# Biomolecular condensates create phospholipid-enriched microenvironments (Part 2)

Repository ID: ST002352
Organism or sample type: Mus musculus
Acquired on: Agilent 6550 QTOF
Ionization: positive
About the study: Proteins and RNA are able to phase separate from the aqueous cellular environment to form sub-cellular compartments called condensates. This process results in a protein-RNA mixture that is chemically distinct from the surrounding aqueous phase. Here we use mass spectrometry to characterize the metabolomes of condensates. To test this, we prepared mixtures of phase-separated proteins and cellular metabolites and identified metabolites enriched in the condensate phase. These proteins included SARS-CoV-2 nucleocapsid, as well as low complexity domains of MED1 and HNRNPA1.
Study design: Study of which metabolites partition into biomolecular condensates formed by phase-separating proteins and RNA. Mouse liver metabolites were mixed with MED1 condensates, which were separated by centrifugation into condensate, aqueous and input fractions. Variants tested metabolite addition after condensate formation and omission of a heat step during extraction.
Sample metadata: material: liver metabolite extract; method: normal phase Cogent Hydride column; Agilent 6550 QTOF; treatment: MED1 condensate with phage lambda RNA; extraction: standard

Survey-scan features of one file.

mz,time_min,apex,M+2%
295.2,0.69,1.3e4,-
400.2,0.69,1.2e4,-
235.2,0.69,1.1e4,-
467.4,0.69,1.1e4,-
173.1,0.69,9.9e3,-
143.1,0.69,8.5e3,-
346.3,0.71,3.1e4,-
145.1,0.71,2.8e4,-
697.3,0.71,1.4e4,-
168.1,0.71,1.3e4,-
376.3,0.71,1.1e4,-
242.1,0.71,1.1e4,-
348.2,0.71,1.0e4,-
221.1,0.71,1.0e4,-
284.3,0.71,8.7e3,-
249.2,0.71,8.7e3,-
207.2,0.71,8.1e3,-
353.3,0.72,3.2e4,-
181.1,0.72,3.2e4,-
125.1,0.72,2.5e4,-
197.2,0.72,2.5e4,-
255.2,0.72,1.7e4,-
304.2,0.72,1.7e4,-
567.0,0.72,1.5e4,-
427.4,0.72,1.4e4,-
323.2,0.72,1.3e4,-
114.1,0.72,1.1e4,-
331.3,0.72,9.5e3,-
226.2,0.72,9.3e3,-
470.4,0.72,7.2e3,-
199.2,0.74,3.5e4,-
300.3,0.74,3.3e4,-
369.3,0.74,3.2e4,-
265.2,0.74,1.7e4,-
173.1,0.74,1.6e4,-
207.1,0.74,1.4e4,-
235.2,0.74,9.9e3,-
389.3,0.74,8.6e3,-
328.3,0.76,3.2e4,-
316.2,0.76,3.0e4,-
418.1,0.76,2.9e4,-
270.2,0.76,2.5e4,-
298.3,0.76,2.1e4,-
414.4,0.76,1.8e4,-
231.2,0.76,1.1e4,-
481.5,0.76,1.0e4,-
147.1,0.76,9.2e3,-
310.1,0.76,8.0e3,-
263.2,0.76,7.2e3,-
298.2,0.77,1.6e4,-
234.1,0.77,1.3e4,-
135.1,0.77,1.1e4,-
371.1,0.79,2.5e4,-
200.1,0.79,2.0e4,-
284.3,0.79,1.7e4,-
189.1,0.79,1.7e4,-
228.2,0.79,1.6e4,-
333.1,0.79,1.2e4,-
358.3,0.79,9.0e3,-
181.1,0.81,3.3e4,-
286.2,0.81,3.2e4,-
360.3,0.81,3.0e4,-
901.2,0.81,3.0e4,-
332.2,0.81,2.9e4,-
174.1,0.81,1.8e4,-
279.2,0.81,1.8e4,-
930.2,0.81,1.5e4,-
373.3,0.81,9.4e3,-
388.3,0.82,3.0e4,-
399.3,0.82,1.9e4,-
286.2,0.82,1.5e4,-
161.1,0.82,7.1e3,-
416.3,0.84,2.2e4,-
652.0,0.84,1.8e4,-
371.2,0.84,1.6e4,-
323.1,0.84,1.1e4,-
235.2,0.84,9.4e3,-
387.3,0.84,8.0e3,-
386.3,0.86,2.9e4,-
440.4,0.86,1.1e4,-
454.4,0.86,1.1e4,-
251.2,0.87,2.2e4,-
295.2,0.87,2.1e4,-
481.5,0.87,1.1e4,-
319.2,0.87,8.6e3,-
393.3,0.87,8.5e3,-
674.3,0.89,3.4e4,-
689.2,0.89,1.7e4,-
151.1,0.89,1.4e4,-
376.3,0.89,1.3e4,-
344.2,0.89,1.3e4,-
703.2,0.89,1.1e4,-
365.3,0.89,1.1e4,-
440.3,0.89,1.1e4,-
509.5,0.89,1.0e4,-
479.5,0.89,8.7e3,-
402.3,0.91,3.3e4,-
315.2,0.91,2.7e4,-
675.2,0.91,2.1e4,-
334.2,0.91,1.3e4,-
